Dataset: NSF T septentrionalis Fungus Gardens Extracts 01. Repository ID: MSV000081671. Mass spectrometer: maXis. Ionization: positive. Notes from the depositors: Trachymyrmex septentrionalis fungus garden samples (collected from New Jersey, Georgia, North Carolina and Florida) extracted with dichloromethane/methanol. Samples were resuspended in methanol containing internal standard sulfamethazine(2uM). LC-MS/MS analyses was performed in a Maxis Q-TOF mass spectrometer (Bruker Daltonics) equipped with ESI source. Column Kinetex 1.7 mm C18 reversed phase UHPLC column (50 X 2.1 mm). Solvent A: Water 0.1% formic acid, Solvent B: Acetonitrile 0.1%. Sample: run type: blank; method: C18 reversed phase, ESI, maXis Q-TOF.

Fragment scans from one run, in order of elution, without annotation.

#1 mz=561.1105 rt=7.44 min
peak_mz	Relative
226.053	12.8
232.896	10.8
260.927	6.6
265.035	7.5
284.047	8.2
299.064	8.3
302.058	7.2
303.056	7.6
337.077	11.0
376.082	8.0
449.159	7.4
453.293	6.7
480.372	7.6
561.108	100.0

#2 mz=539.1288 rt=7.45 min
peak_mz	Relative
223.063	30.1
225.041	78.1
227.023	13.7
266.998	25.4
281.050	40.4
285.006	19.8
286.009	13.1
299.065	100.0
300.057	28.5
301.061	27.6
341.014	12.4
355.069	67.6
356.071	19.4
361.088	12.2

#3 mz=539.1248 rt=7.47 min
peak_mz	Relative
209.010	19.2
225.043	25.1
281.052	22.0
283.049	20.7
299.064	100.0
300.060	32.2
301.049	21.5
355.065	21.5
356.064	28.3
358.963	16.7
389.229	16.3
395.482	19.2
441.718	22.0
449.100	16.9

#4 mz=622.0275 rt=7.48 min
peak_mz	Relative
250.937	12.3
272.850	9.2
391.985	8.9
408.876	12.3
459.673	11.6
459.968	10.9
477.986	13.6
478.015	9.6
479.378	13.6
540.006	23.7
557.180	12.4
619.363	11.6
619.436	14.1
622.035	100.0

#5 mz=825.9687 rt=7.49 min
peak_mz	Relative
190.041	14.6
273.089	13.7
287.166	15.0
342.978	11.6
362.991	12.3
441.226	11.6
467.389	12.3
508.767	13.0
589.524	14.8
594.728	12.5
684.755	10.8
822.036	14.1
823.522	11.0
825.965	100.0

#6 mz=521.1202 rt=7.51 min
peak_mz	Relative
207.031	34.3
223.069	40.0
225.048	25.8
267.002	17.9
267.938	21.1
268.006	20.4
281.049	78.3
299.057	100.0
300.062	33.6
301.050	42.3
359.036	27.9
363.072	20.4
453.945	18.3
473.969	20.0

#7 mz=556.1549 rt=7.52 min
peak_mz	Relative
207.034	17.5
223.066	20.3
224.067	15.2
225.045	56.5
226.047	13.1
267.000	21.0
285.011	63.5
299.061	67.6
300.062	14.6
355.070	100.0
356.070	50.5
357.075	13.7
359.033	13.9
373.081	13.1

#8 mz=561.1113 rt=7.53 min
peak_mz	Relative
225.047	6.1
254.269	7.4
285.007	9.6
286.005	8.3
299.053	7.4
320.038	6.4
355.071	9.7
356.066	16.9
357.069	20.2
358.069	7.7
452.764	7.3
540.148	9.2
543.105	8.5
561.112	100.0

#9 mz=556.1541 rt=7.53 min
peak_mz	Relative
209.010	24.6
223.063	31.8
225.043	23.4
226.047	20.8
266.994	17.0
285.010	31.3
286.010	16.5
299.063	34.0
300.060	17.6
304.015	11.7
341.012	15.8
355.070	100.0
356.069	32.1
357.069	27.0

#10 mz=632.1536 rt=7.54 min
peak_mz	Relative
223.064	44.8
225.044	30.4
285.008	29.3
299.063	28.3
341.016	53.3
342.018	26.1
344.975	46.7
355.071	49.0
357.052	29.8
359.031	100.0
360.032	37.2
415.036	68.9
417.044	30.0
433.052	29.6

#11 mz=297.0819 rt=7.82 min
peak_mz	Relative
186.829	16.2
192.000	16.4
209.032	17.1
225.041	20.3
227.028	20.6
236.010	18.2
248.990	14.7
265.016	60.6
267.004	67.5
281.053	47.4
282.056	14.9
283.030	100.0
284.036	16.5
285.035	16.0

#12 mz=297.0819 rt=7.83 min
peak_mz	Relative
223.023	7.6
225.044	20.5
227.023	8.2
230.870	6.0
248.988	19.8
265.018	37.1
266.998	45.9
268.003	9.8
268.069	5.9
281.050	48.3
282.047	9.4
283.034	100.0
284.034	8.4
285.028	8.8
